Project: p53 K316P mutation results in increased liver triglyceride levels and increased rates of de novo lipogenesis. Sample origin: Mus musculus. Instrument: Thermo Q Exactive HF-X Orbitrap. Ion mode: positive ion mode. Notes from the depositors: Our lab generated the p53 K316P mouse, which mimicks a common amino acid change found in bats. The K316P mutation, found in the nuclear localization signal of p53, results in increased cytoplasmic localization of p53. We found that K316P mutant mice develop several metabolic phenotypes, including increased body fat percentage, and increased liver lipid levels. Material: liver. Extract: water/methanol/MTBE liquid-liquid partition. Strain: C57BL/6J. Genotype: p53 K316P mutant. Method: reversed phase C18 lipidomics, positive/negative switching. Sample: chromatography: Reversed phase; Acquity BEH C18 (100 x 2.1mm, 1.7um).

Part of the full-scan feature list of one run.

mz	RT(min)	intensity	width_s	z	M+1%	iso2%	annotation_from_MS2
691.528	11.39	8.7e7	5	1	47	20
686.572	11.39	5.0e7	5	1	47	21
738.625	11.39	3.7e7	7	1	49	14
669.546	11.39	3.5e7	5	1	47	-	DG 40:6, C43H72O5 [M+H]+
778.618	11.41	6.5e7	7	1	47	-
804.591	11.41	4.7e7	5	1	53	-	C47H83NO7P+
565.567	11.44	1.5e8	7	1	39	8
772.586	11.44	7.6e7	8	1	48	13
631.567	11.44	5.6e7	8	1	46	11	C41H75O4+
831.696	11.44	5.1e7	5	1	53	15
866.664	11.44	4.7e7	11	1	55	16
776.617	11.44	3.5e7	7	1	51	-
802.633	11.46	1.2e8	7	1	49	-	PC 37:1, C45H88NO8P [M+H]+
780.591	11.46	1.1e8	7	1	50	-	C45H83NO7P+
799.670	11.48	4.4e8	11	1	53	14	SM 41:2;O2, C46H91N2O6P [M+H]+
821.652	11.48	9.4e7	8	-	-	-
805.680	11.50	4.6e7	7	1	53	13
824.654	11.53	8.0e7	5	1	54	15
1484.922	11.53	6.1e7	7	1	83	39
890.665	11.53	3.4e7	5	1	62	-	C52H93NO8P+
773.654	11.55	6.6e8	5	1	48	12	SM 39:1;O2, C44H89N2O6P [M+H]+
748.622	11.55	1.3e8	5	1	48	12	PC O-34:0, C42H86NO7P [M+H]+
795.637	11.55	1.2e8	5	1	49	13	C44H89N2O6P [M+Na]+
683.502	11.59	4.4e7	7	1	48	16
746.608	11.59	3.2e7	7	1	52	-
667.528	11.62	3.6e8	7	1	43	-
662.573	11.62	2.1e8	5	1	45	12	C41H76NO5+
645.546	11.62	1.7e8	5	1	42	11	C41H72O5 [M+H]+
341.305	11.62	1.2e8	7	1	23	3	C21H41O3+
780.591	11.62	8.5e7	7	1	54	-	C45H83NO7P+
627.535	11.62	5.3e7	8	1	44	-
361.274	11.62	3.7e7	5	1	26	-	C23H37O3+
577.520	11.64	5.1e8	8	1	41	8	C37H69O4+
339.290	11.66	4.8e8	7	1	24	-	C21H39O3+
617.512	11.66	4.4e8	7	1	42	8
603.536	11.66	3.7e8	7	1	43	10
643.528	11.66	3.4e8	7	1	43	-
313.274	11.66	1.8e8	7	1	22	2	C19H37O3+
612.557	11.66	1.8e8	7	1	42	10	DG 34:1, C37H70O5 [M+NH4]+
638.573	11.66	1.7e8	5	1	47	10	DG 36:2, C39H72O5 [M+NH4]+
633.486	11.66	4.2e7	7	1	37	13
892.680	11.66	4.0e7	5	1	62	17	C52H95NO8P+
659.502	11.66	3.6e7	7	1	44	13
816.649	11.71	4.5e8	7	1	53	15	PC 38:1, C46H90NO8P [M+H]+
866.664	11.71	1.2e8	7	1	53	29
669.539	11.71	6.0e7	11	-	-	-
838.631	11.71	4.9e7	5	1	52	-	C46H90NNaO8P+
629.551	11.71	3.5e7	7	1	48	-
790.632	11.73	2.6e8	5	1	48	14	PC 36:0, C44H88NO8P [M+H]+
337.274	11.73	3.1e7	7	1	20	-	C21H37O3+
835.666	11.75	3.6e8	7	1	55	15	C47H93N2NaO6P+
851.640	11.75	6.5e7	7	1	50	21	C47H93KN2O6P+
1630.328	11.75	4.4e7	9	1	54	-
813.685	11.78	5.9e9	5	1	53	15
1626.363	11.78	6.8e8	5	1	107	60
1648.346	11.78	7.2e7	5	1	111	62
795.674	11.78	4.5e7	5	1	47	12
1600.347	11.82	4.9e8	6	1	100	53
1622.332	11.82	3.9e7	6	-	-	-
787.669	11.84	6.7e9	6	1	52	14
1574.332	11.84	1.0e9	5	1	101	53
842.663	11.84	8.4e7	8	1	52	17	PC 40:2, C48H92NO8P [M+H]+
769.659	11.84	5.6e7	6	1	48	12
1596.315	11.86	6.9e7	6	1	111	59
628.603	11.86	4.6e7	9	1	48	-	C42H78NO2+
809.651	11.88	3.2e8	8	1	47	13
825.624	11.88	5.1e7	9	1	48	21
576.571	11.88	4.4e7	7	1	43	10
774.601	11.88	3.7e7	7	1	50	-	C43H85NO8P+
602.587	11.91	1.0e8	7	1	46	-
750.577	11.91	3.3e7	7	1	41	13
792.671	11.93	1.5e8	5	1	55	18
832.664	11.93	1.4e8	5	1	54	15
630.619	11.93	6.2e7	5	1	46	11	Cer 42:2;O2, C42H81NO3 [M+H-H2O]+
642.580	11.93	4.1e7	5	1	41	11
874.786	11.95	3.9e7	5	1	58	-
872.771	11.95	3.2e7	5	1	59	-
766.657	11.97	5.3e8	7	1	53	14	C46H89NO8 [M+H-H2O]+
806.649	11.97	4.2e8	7	1	52	14
604.604	11.97	2.0e8	7	1	44	10	C40H78NO2+
784.667	11.97	1.6e8	7	1	51	14	HexCer 40:1;O2, C46H89NO8 [M+H]+
264.269	11.97	5.6e7	7	1	20	-
822.623	11.97	4.5e7	7	1	50	-
586.593	11.97	3.5e7	7	1	43	17
1590.310	11.97	3.5e7	8	1	105	53
816.703	12.00	7.4e7	7	1	27	6
269.227	12.04	6.2e7	9	1	21	3
827.701	12.04	5.3e7	7	1	55	14
833.711	12.06	1.0e8	7	1	53	16
790.688	12.06	8.2e7	7	1	27	-
593.599	12.06	5.1e7	7	1	45	10
727.567	12.08	1.9e8	7	1	57	17
749.549	12.08	9.1e7	7	1	55	15
616.604	12.08	4.9e7	11	1	42	-	C41H79NO3 [M+H-H2O]+
744.593	12.08	3.6e7	7	1	55	17
801.685	12.11	2.5e9	7	1	52	14
1602.364	12.11	1.0e8	5	1	98	52
1625.349	12.11	3.2e7	4	-	-	-
823.667	12.13	3.9e8	7	1	50	14
839.641	12.13	5.2e7	7	1	51	17
764.594	12.13	3.2e7	7	1	50	11
590.588	12.15	7.0e7	7	1	41	9	C39H76NO2+
592.677	12.17	5.9e7	7	1	44	9
630.581	12.17	3.7e7	5	-	-	-	C39H77NNaO3+
647.460	12.20	4.8e7	5	1	47	11	C42H64O3P+
671.560	12.20	3.0e7	7	1	46	14
645.544	12.22	5.4e7	7	1	44	10
605.551	12.22	4.3e7	9	1	43	9	C39H74O5 [M+H-H2O]+
820.665	12.24	1.3e8	5	1	54	15
780.673	12.24	1.2e8	5	1	52	15	C47H91NO8 [M+H-H2O]+
894.695	12.24	6.1e7	5	1	56	20	C52H96NO8P [M+H]+
618.619	12.24	4.6e7	5	1	43	10	Cer 41:1;O2, C41H81NO3 [M+H-H2O]+
844.680	12.24	4.4e7	8	1	52	16	PC 40:1, C48H94NO8P [M+H]+
798.683	12.24	4.1e7	5	1	53	13	HexCer 41:1;O2, C47H91NO8 [M+H]+
818.664	12.26	3.6e7	5	1	53	-	PC 38:0, C46H92NO8P [M+H]+
670.611	12.33	1.0e8	5	1	46	-
630.619	12.36	4.2e8	8	1	47	-	Cer 42:2;O2, C42H81NO3 [M+H-H2O]+
648.629	12.36	5.8e7	8	1	43	-	Cer 42:2;O2, C42H81NO3 [M+H]+
870.695	12.36	5.3e7	5	1	59	14	C50H96NO8P [M+H]+
612.608	12.36	4.6e7	8	1	45	-
815.700	12.38	6.2e9	5	1	53	15
1630.394	12.38	5.3e8	5	1	109	58
837.682	12.38	4.6e8	8	1	52	15
853.656	12.38	6.5e7	8	1	51	19
1652.376	12.38	6.4e7	5	1	115	60
797.690	12.38	5.0e7	5	-	-	-
778.609	12.38	4.0e7	8	1	44	12
814.672	12.40	1.8e8	7	-	-	-
604.603	12.42	1.1e9	7	1	45	10
264.269	12.42	1.9e8	7	1	19	2	C18H34N+
586.592	12.42	1.1e8	7	1	43	11
1292.218	12.42	3.4e7	7	1	88	44
644.596	12.45	2.8e8	5	1	45	10
622.614	12.45	1.3e8	7	1	45	10	Cer 40:1;O2, C40H79NO3 [M+H]+
1266.203	12.45	1.1e8	5	1	90	40
794.688	12.49	3.5e8	5	1	55	15	C48H93NO8 [M+H-H2O]+
834.680	12.49	2.7e8	5	1	53	16
632.634	12.49	1.5e8	5	1	45	11
812.699	12.49	1.1e8	5	1	52	-	HexCer 42:1;O2, C48H93NO8 [M+H]+
269.227	12.58	1.6e9	8	1	22	2
213.164	12.58	6.6e7	8	1	15	-	C16H21+
829.717	12.63	1.1e8	12	1	53	15
618.619	12.67	2.7e8	7	1	47	10
658.612	12.67	1.7e8	6	1	45	9
636.630	12.67	3.7e7	7	1	44	-	Cer 41:1;O2, C41H81NO3 [M+H]+
846.696	12.74	3.3e7	6	1	50	29	PC 40:0, C48H96NO8P [M+H]+
890.724	12.83	7.9e7	23	1	65	-
736.645	12.83	3.5e7	7	1	50	15
795.629	12.86	1.2e9	7	1	61	19
812.655	12.86	3.5e8	7	1	60	18
817.611	12.86	3.4e8	7	1	61	18
940.739	12.86	8.6e7	8	1	63	-	TG 58:12, C61H94O6 [M+NH4]+
833.584	12.86	6.1e7	7	1	61	22
713.550	12.86	4.4e7	7	1	54	-
843.732	12.86	4.1e7	5	1	54	18	SM 44:1;O2, C49H99N2O6P [M+H]+
777.618	12.86	3.7e7	7	1	59	19
645.488	12.86	3.4e7	7	1	45	-
603.441	12.86	3.2e7	7	1	40	-
632.635	12.92	1.2e9	7	1	47	11	Cer 42:1;O2, C42H83NO3 [M+H-H2O]+
672.627	12.92	2.4e8	5	1	46	10
650.645	12.92	1.6e8	7	1	46	11	Cer 42:1;O2, C42H83NO3 [M+H]+
264.269	12.92	1.3e8	7	1	20	-	C18H34N+
614.624	12.92	1.2e8	7	1	45	12
1322.266	12.92	6.3e7	5	1	98	44
921.695	12.97	5.6e7	12	1	68	25
864.708	12.97	3.0e7	25	1	60	-	TG 52:8, C55H90O6 [M+NH4]+
971.710	12.99	3.2e7	7	1	72	-
966.755	13.01	2.0e8	8	1	69	-	C63H96O6 [M+NH4]+
1447.965	13.01	1.4e8	8	1	88	-
1464.991	13.01	5.0e7	8	1	93	-
916.739	13.06	2.9e8	12	1	65	-
1497.981	13.06	1.3e8	7	1	94	46
647.504	13.06	1.1e8	11	1	45	-
1515.008	13.06	5.5e7	7	1	98	48
652.660	13.06	4.3e7	7	1	49	10	Cer 42:0;O2, C42H85NO3 [M+H]+
242.284	13.06	3.6e7	182	-	-	-	C16H36N [M]+
597.488	13.11	2.2e8	12	1	42	-
897.695	13.11	8.5e7	8	1	63	-
942.755	13.13	8.8e8	8	1	68	-	C61H96O6 [M+NH4]+
269.227	13.13	1.9e8	7	1	23	2
947.711	13.13	1.2e8	7	1	67	23	C61H96NaO6+
925.729	13.13	6.4e7	8	1	64	-
963.684	13.13	4.3e7	7	1	68	27
871.679	13.13	3.9e7	11	1	59	25
645.488	13.13	3.5e7	9	1	43	-
992.771	13.15	3.4e8	5	1	67	26	TG 62:14, C65H98O6 [M+NH4]+
840.708	13.15	7.1e7	16	1	60	-	TG 50:6, C53H90O6 [M+NH4]+
1500.995	13.15	3.4e7	12	1	46	-
997.726	13.15	3.3e7	7	1	72	25
892.739	13.17	6.2e8	23	1	61	-	TG 54:8, C57H94O6 [M+NH4]+
1474.981	13.17	1.2e8	8	-	-	-
623.504	13.17	1.2e8	7	1	45	-	C41H67O4+
595.473	13.17	6.6e7	12	1	43	-	C39H63O4+
875.712	13.17	5.9e7	23	1	62	-	C57H94O6 [M+H]+
1491.008	13.17	5.3e7	5	1	99	44
1495.961	13.17	3.1e7	5	1	78	-
1423.966	13.20	3.4e8	7	1	88	41
1440.992	13.20	1.3e8	7	1	91	44
1445.947	13.20	8.1e7	5	1	92	-
1397.950	13.20	3.8e7	7	1	82	40
866.724	13.22	2.2e8	17	1	64	-	TG 52:7, C55H92O6 [M+NH4]+
599.504	13.24	2.4e9	9	1	43	11
790.692	13.24	3.6e7	12	-	-	-	TG 46:3, C49H88O6 [M+NH4]+
1449.982	13.26	1.7e9	8	1	89	43
1467.008	13.26	6.6e8	8	1	91	45
1471.962	13.26	2.8e8	8	1	90	51
764.677	13.26	4.6e7	8	1	52	17
994.786	13.31	1.3e8	8	1	73	29	C65H104NO6+
621.488	13.31	1.3e8	9	1	42	-	C41H66O5 [M+H-H2O]+
918.755	13.33	1.5e9	16	1	66	-
968.771	13.33	5.9e8	7	1	70	-	TG 60:12, C63H98O6 [M+NH4]+
1475.996	13.33	2.6e8	7	1	95	44
625.519	13.33	1.9e8	7	1	46	13	C41H69O4+
901.727	13.33	1.1e8	16	1	64	-
1493.023	13.33	1.1e8	7	1	89	47
816.708	13.33	9.8e7	9	1	56	18
1497.978	13.33	5.1e7	7	1	89	95
545.457	13.35	4.2e7	11	1	40	-
842.724	13.37	4.0e8	8	1	58	19	TG 50:5, C53H92O6 [M+NH4]+
571.472	13.37	2.0e8	8	1	42	-
1020.803	13.37	3.6e7	7	1	75	-
825.697	13.37	3.5e7	8	1	52	-
868.739	13.40	1.5e9	18	1	61	-	TG 52:6, C55H94O6 [M+NH4]+
851.713	13.40	1.4e8	18	1	59	-
873.695	13.40	1.1e8	7	1	56	-	C55H94NaO6+
923.711	13.40	9.5e7	12	1	60	-	C59H96NaO6+
597.488	13.42	6.2e8	10	1	44	-
894.755	13.44	3.1e9	10	1	64	-
877.729	13.44	3.2e8	8	1	62	22
647.504	13.44	2.0e8	8	1	49	-
899.710	13.44	1.9e8	8	1	61	-
915.685	13.44	4.0e7	8	1	54	-
964.835	13.44	3.8e7	8	1	67	-
978.850	13.44	3.4e7	7	1	54	-
944.771	13.46	2.3e9	8	1	68	-	C61H98O6 [M+NH4]+
927.744	13.46	1.6e8	8	1	64	-
949.726	13.46	1.4e8	7	1	67	-
994.787	13.51	1.4e8	8	1	84	-	C65H104NO6+
1425.981	13.51	9.0e7	9	1	91	44
645.488	13.51	3.8e7	9	1	49	-	C41H66NaO4+
1443.008	13.51	3.3e7	9	1	94	46
968.771	13.53	4.9e8	7	1	73	-	C63H98O6 [M+NH4]+
1469.023	13.53	2.4e8	8	1	95	46
1473.978	13.53	9.1e7	9	1	87	-
1451.997	13.55	6.3e8	8	1	88	43
602.523	13.55	2.1e8	8	1	22	4
595.473	13.55	1.2e8	7	1	46	-
627.535	13.55	9.1e7	8	1	44	11
1277.356	13.55	3.3e7	7	1	121	71
1478.012	13.58	1.4e8	8	1	81	40
882.755	13.58	1.2e8	8	1	68	23	TG 53:6, C56H96O6 [M+NH4]+
856.739	13.58	6.4e7	11	1	64	23	TG 51:5, C54H94O6 [M+NH4]+
1495.039	13.58	5.4e7	8	1	87	41
649.519	13.60	9.8e7	9	1	46	23
920.770	13.62	2.9e9	8	1	67	23
623.504	13.62	2.4e8	14	1	48	-
903.744	13.62	2.3e8	8	1	65	21
996.800	13.62	1.2e8	11	1	74	-	C65H106NO6+
906.754	13.62	9.4e7	7	1	58	-
932.770	13.62	6.6e7	7	1	64	-	C60H98O6 [M+NH4]+
941.700	13.62	4.5e7	7	1	67	27
951.740	13.62	3.7e7	19	1	70	-
925.725	13.64	1.8e8	7	1	64	-
495.441	13.64	9.1e7	7	1	41	-	C31H59O4+
740.676	13.64	8.6e7	7	1	49	-
792.708	13.64	5.4e7	7	1	50	15
521.457	13.64	5.4e7	7	1	35	-	C33H61O4+
970.786	13.67	4.3e8	7	1	71	-
818.723	13.67	3.0e8	7	1	59	19
621.488	13.67	1.2e8	7	1	41	-	C41H66O5 [M+H-H2O]+
953.758	13.67	3.2e7	15	1	59	-
844.739	13.69	1.3e9	9	1	58	19
573.488	13.69	1.0e9	9	1	42	-
547.472	13.69	2.9e8	8	1	39	-	C35H63O4+
849.695	13.69	6.8e7	8	1	55	-
870.755	13.71	4.1e9	16	1	62	20	TG 52:5, C55H96O6 [M+NH4]+
875.710	13.71	1.8e8	9	1	57	-
827.713	13.71	7.7e7	8	1	68	18
599.504	13.73	1.9e9	8	1	41	-
896.770	13.76	5.6e9	8	1	62	-	TG 54:6, C57H98O6 [M+NH4]+
879.743	13.76	5.4e8	8	1	60	-
571.472	13.76	1.1e8	8	1	41	-	C35H64NaO4+
597.488	13.78	5.4e8	11	1	43	-
853.728	13.78	3.5e8	15	1	59	18
946.786	13.80	1.7e9	9	1	68	-
929.758	13.80	1.2e8	9	1	70	-
920.771	13.82	4.8e9	8	1	67	-
903.743	13.82	4.1e8	7	1	62	-
647.504	13.82	2.5e8	8	1	52	-
925.726	13.82	1.2e8	9	1	69	-
1454.013	13.87	6.7e7	9	1	89	44
832.739	13.87	5.0e7	7	1	60	21	TG 49:3, C52H94O6 [M+NH4]+
1427.998	13.87	3.1e7	8	1	84	30
561.488	13.89	8.0e7	7	1	36	-	C36H65O4+
587.504	13.89	6.9e7	7	1	36	-	C38H67O4+
948.801	13.91	1.1e9	12	1	67	25
884.771	13.91	3.4e8	7	1	64	22
858.755	13.91	3.3e8	7	1	65	21
931.775	13.91	1.2e8	9	1	61	-
651.535	13.91	9.4e7	8	1	45	14
953.757	13.91	6.0e7	8	1	61	30
625.519	13.94	2.6e8	12	1	44	-
649.520	13.94	2.1e8	7	1	51	-
998.818	13.94	6.8e7	9	1	64	-	TG 62:11, C65H104O6 [M+NH4]+
992.865	13.94	3.7e7	7	1	61	21
922.786	13.96	4.6e9	7	1	67	23	C59H104NO6+
905.759	13.96	4.3e8	7	1	66	21
927.742	13.96	2.0e8	7	1	64	-
910.784	13.96	4.7e7	9	1	54	25	C58H100O6 [M+NH4]+
966.849	13.96	3.5e7	11	1	76	30
943.715	13.96	3.3e7	8	1	62	32
623.504	13.98	3.5e8	7	1	45	-
901.726	13.98	2.4e8	7	1	62	-
934.787	13.98	4.7e7	11	1	70	-
1426.392	13.98	3.2e7	5	1	83	58
917.699	13.98	3.0e7	9	1	66	-
974.816	14.00	2.7e8	11	1	70	27	C63H108NO6+
521.457	14.00	3.1e7	7	-	-	-
794.723	14.00	3.0e7	7	-	-	-
573.488	14.03	9.5e8	7	1	43	-
820.739	14.03	2.5e8	8	1	57	18
547.472	14.03	1.9e8	5	1	38	-	C35H63O4+
851.709	14.03	9.0e7	5	1	59	-
846.755	14.05	3.3e9	7	1	60	19	TG 50:3, C53H96O6 [M+NH4]+
601.519	14.05	1.7e9	8	1	45	-	C39H69O4+
549.488	14.05	4.9e8	7	1	38	8	C35H65O4+
829.729	14.05	7.6e7	5	1	58	17	C53H97O6+
1701.493	14.05	3.8e7	7	1	124	64
898.786	14.07	6.1e9	11	1	63	21	TG 54:5, C57H100O6 [M+NH4]+
881.759	14.07	4.2e8	12	1	62	-
877.725	14.07	1.6e8	18	1	62	-
872.771	14.09	1.3e10	8	1	62	19
575.503	14.09	2.8e9	10	1	41	-	C37H67O4+
599.504	14.09	2.1e9	8	1	44	-
855.744	14.09	1.0e9	8	1	56	18
1727.508	14.09	8.3e7	7	1	122	72
837.731	14.09	5.1e7	10	1	52	-
1753.522	14.09	4.8e7	8	1	123	85
942.851	14.09	3.4e7	14	-	-	-
922.786	14.14	2.8e9	7	1	66	-
905.759	14.14	1.9e8	7	1	72	-
649.519	14.14	1.6e8	7	1	44	-
623.504	14.16	1.2e8	8	1	48	-
927.742	14.19	6.5e7	8	1	76	-
950.817	14.23	1.2e9	11	1	64	23
860.770	14.23	6.8e8	7	1	61	20	TG 51:3, C54H98O6 [M+NH4]+
933.790	14.23	1.3e8	10	1	70	22
587.504	14.23	1.2e8	7	1	44	-	C38H67O4+
563.504	14.23	9.9e7	7	1	39	9	C36H67O4+
834.755	14.23	8.7e7	7	1	48	20	TG 49:2, C52H96O6 [M+NH4]+
561.488	14.23	8.0e7	7	1	35	-
955.772	14.23	6.1e7	10	1	60	-
865.725	14.23	3.5e7	5	1	57	-
886.786	14.25	5.4e8	8	1	61	21	TG 53:4, C56H100O6 [M+NH4]+
907.775	14.25	3.7e8	10	1	70	25	C59H102O6 [M+H]+
651.535	14.25	2.7e8	8	1	47	21
589.519	14.25	8.6e7	8	1	43	12
994.880	14.25	3.1e7	7	1	65	23
924.801	14.28	4.0e9	10	1	66	-
929.757	14.28	2.2e8	10	1	63	-
912.802	14.28	1.1e8	8	1	62	24	TG 55:5, C58H102O6 [M+NH4]+
625.519	14.30	4.3e8	7	1	44	-
976.833	14.30	2.4e8	11	1	69	26	C63H110NO6+
903.741	14.30	2.3e8	7	1	63	-
919.717	14.30	3.1e7	11	1	58	-
968.866	14.30	3.0e7	7	1	69	-
936.801	14.32	4.4e7	11	1	51	-
677.550	14.32	3.4e7	11	1	52	-
1002.847	14.32	3.1e7	10	1	71	33
853.726	14.35	6.4e7	5	1	50	-	C53H98O6 [M+Na]+
603.534	14.37	1.1e9	11	1	40	-
849.774	14.37	1.1e9	11	1	32	-
549.488	14.37	4.0e8	5	1	39	-	C35H65O4+
900.801	14.39	5.4e9	12	1	64	22
822.755	14.39	1.4e8	7	1	56	19	TG 48:1, C51H96O6 [M+NH4]+
1757.553	14.39	5.9e7	10	1	148	88
874.786	14.41	1.5e10	8	1	61	20
601.519	14.41	3.4e9	10	1	44	-	C39H69O4+
575.503	14.41	2.7e9	10	1	41	-
577.519	14.41	2.1e9	10	1	39	8
857.759	14.41	3.5e8	8	1	66	20
1731.540	14.41	1.7e8	8	1	107	78
1705.524	14.41	5.8e7	8	1	113	58
839.751	14.41	4.0e7	8	1	78	-
848.770	14.44	1.9e9	11	-	-	-	TG 50:2, C53H98O6 [M+NH4]+
551.504	14.44	2.4e8	8	1	40	9	C35H67O4+
851.779	14.44	7.7e7	11	1	26	-
883.774	14.46	1.8e8	14	1	69	23	C57H102O6 [M+H]+
627.535	14.50	2.6e8	14	1	44	-
976.833	14.50	9.2e7	9	1	72	-
906.760	14.50	8.6e7	14	-	-	-
944.865	14.50	3.7e7	18	-	-	-
879.741	14.53	2.3e8	19	1	56	-	C55H100O6 [M+Na]+
895.716	14.53	3.3e7	19	1	55	-
926.817	14.55	1.9e9	14	1	64	-	C59H108NO6+
909.790	14.55	1.9e8	11	1	69	-
978.848	14.55	1.9e8	11	1	65	27	TG 60:7, C63H108O6 [M+NH4]+
653.550	14.55	1.7e8	8	1	48	17	C43H73O4+
563.504	14.55	1.3e8	7	1	39	-	C36H67O4+
1647.450	14.55	3.2e7	5	1	111	100
